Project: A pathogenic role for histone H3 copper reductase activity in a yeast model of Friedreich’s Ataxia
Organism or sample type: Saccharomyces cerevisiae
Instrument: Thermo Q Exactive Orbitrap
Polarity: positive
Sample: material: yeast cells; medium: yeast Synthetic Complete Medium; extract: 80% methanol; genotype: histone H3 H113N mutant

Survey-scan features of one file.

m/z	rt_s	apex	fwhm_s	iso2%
428.2866	316	1.2e5	17	-
125.0712	316	1.0e5	40	-
146.0602	319	1.1e6	23	-
482.3085	319	1.0e6	26	-
159.0918	319	6.8e5	23	-
206.0947	319	6.6e5	17	-
307.0436	319	5.7e5	20	-
118.0654	319	4.6e5	20	-
312.1110	319	4.4e5	20	-
401.2032	319	4.2e5	23	-
379.1976	319	4.1e5	17	-
199.0636	319	3.9e5	20	-
497.9812	319	3.8e5	40	-
324.1585	319	3.4e5	14	-
170.0600	319	2.4e5	23	-
398.1589	319	2.2e5	17	-
130.0647	319	2.1e5	23	-
311.1266	319	2.0e5	23	-
212.0844	319	1.9e5	32	-
211.1134	319	1.8e5	17	-
274.1397	319	1.7e5	32	-
133.0164	319	1.7e5	11	-
402.1616	319	1.7e5	14	-
201.0870	319	1.7e5	37	-
133.0722	319	1.6e5	23	-
532.2683	319	1.5e5	14	-
218.1216	319	1.4e5	40	-
173.0923	319	1.4e5	49	-
341.1814	319	1.3e5	48	-
351.1759	319	1.1e5	23	-
115.0869	319	1.0e5	40	-
154.0500	319	9.8e4	37	-
416.1848	322	1.4e6	20	-
393.1767	322	1.2e6	26	-
454.3023	322	8.9e5	23	-
205.1298	322	7.1e5	23	-
144.0808	322	6.9e5	20	-
262.1186	322	6.4e5	23	-
160.0970	322	5.9e5	17	-
205.0894	322	5.5e5	20	-
